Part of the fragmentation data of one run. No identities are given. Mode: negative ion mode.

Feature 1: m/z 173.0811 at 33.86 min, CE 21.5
peakList:
  - mz: 57.0330
    intensity: 441
  - mz: 59.0123
    intensity: 679
  - mz: 76.9573
    intensity: 381
  - mz: 78.9530
    intensity: 665
  - mz: 111.0802
    intensity: 4102
  - mz: 112.9844
    intensity: 1328
  - mz: 129.0547
    intensity: 506
  - mz: 129.0910
    intensity: 544
  - mz: 156.8933
    intensity: 729
  - mz: 173.0810
    intensity: 10000

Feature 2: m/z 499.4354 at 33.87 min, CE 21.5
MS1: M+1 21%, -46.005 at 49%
peakList:
  - mz: 71.0726
    intensity: 635
  - mz: 71.0770
    intensity: 401
  - mz: 71.0802
    intensity: 272
  - mz: 91.0205
    intensity: 213
  - mz: 112.9845
    intensity: 1047
  - mz: 207.0495
    intensity: 171
  - mz: 231.0114
    intensity: 204
  - mz: 303.1052
    intensity: 181
  - mz: 407.3888
    intensity: 439
  - mz: 499.4350
    intensity: 10000

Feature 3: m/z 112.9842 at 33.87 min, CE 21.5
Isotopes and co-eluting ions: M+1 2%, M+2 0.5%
peakList:
  - mz: 68.9943
    intensity: 10000
  - mz: 112.9842
    intensity: 919

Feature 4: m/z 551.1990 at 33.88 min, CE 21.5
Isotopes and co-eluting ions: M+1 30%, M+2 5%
peakList:
  - mz: 68.9942
    intensity: 1070
  - mz: 112.9842
    intensity: 10000

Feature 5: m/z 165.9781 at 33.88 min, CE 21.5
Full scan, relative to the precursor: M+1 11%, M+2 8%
peakList:
  - mz: 122.0238
    intensity: 101
  - mz: 134.0058
    intensity: 146
  - mz: 165.9781
    intensity: 10000

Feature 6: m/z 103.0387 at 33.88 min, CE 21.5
peakList:
  - mz: 57.0331
    intensity: 10000
  - mz: 59.0487
    intensity: 2394
  - mz: 87.9329
    intensity: 448
  - mz: 103.0384
    intensity: 1749

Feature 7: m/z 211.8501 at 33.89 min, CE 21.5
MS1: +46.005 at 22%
peakList:
  - mz: 179.8584
    intensity: 10000
  - mz: 180.8583
    intensity: 3726
  - mz: 211.8491
    intensity: 1786

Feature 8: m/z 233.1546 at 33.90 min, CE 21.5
peakList:
  - mz: 112.9842
    intensity: 1197
  - mz: 138.9988
    intensity: 3523
  - mz: 157.8847
    intensity: 647
  - mz: 158.8927
    intensity: 487
  - mz: 159.8931
    intensity: 1063
  - mz: 188.9421
    intensity: 753
  - mz: 200.8665
    intensity: 541
  - mz: 200.9394
    intensity: 2605
  - mz: 201.9402
    intensity: 2439
  - mz: 233.1521
    intensity: 10000

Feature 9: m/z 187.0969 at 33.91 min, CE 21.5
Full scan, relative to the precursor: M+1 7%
peakList:
  - mz: 59.0124
    intensity: 427
  - mz: 99.9242
    intensity: 563
  - mz: 115.9194
    intensity: 545
  - mz: 116.9271
    intensity: 523
  - mz: 125.0959
    intensity: 4719
  - mz: 142.8969
    intensity: 1544
  - mz: 143.8978
    intensity: 1907
  - mz: 158.8921
    intensity: 2864
  - mz: 159.8928
    intensity: 3420
  - mz: 187.0970
    intensity: 10000

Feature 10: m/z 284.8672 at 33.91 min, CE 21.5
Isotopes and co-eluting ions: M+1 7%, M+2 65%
peakList:
  - mz: 112.9843
    intensity: 635
  - mz: 158.8896
    intensity: 1043
  - mz: 252.8771
    intensity: 10000

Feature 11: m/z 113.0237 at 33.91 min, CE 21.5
peakList:
  - mz: 68.9943
    intensity: 10000

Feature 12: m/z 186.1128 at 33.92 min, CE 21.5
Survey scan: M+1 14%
peakList:
  - mz: 70.9606
    intensity: 817
  - mz: 70.9648
    intensity: 533
  - mz: 99.9241
    intensity: 327
  - mz: 112.9842
    intensity: 415
  - mz: 125.0959
    intensity: 6577
  - mz: 142.0944
    intensity: 361
  - mz: 142.8972
    intensity: 1913
  - mz: 148.8647
    intensity: 264
  - mz: 158.8921
    intensity: 2783
  - mz: 186.1128
    intensity: 10000

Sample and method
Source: Solanum lycopersicum
MS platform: Thermo Q Exactive Plus Orbitrap
Sample: material: roots; strain: Moneymaker; method: C30 reversed phase, negative mode; extract: isopropanol/chloroform/methanol lipid extraction; treatment: hypoxia (48 h waterlogging); chromatography: Reversed phase; Thermo Accucore C30 (150 x 2.1mm,2.6um)
Dataset: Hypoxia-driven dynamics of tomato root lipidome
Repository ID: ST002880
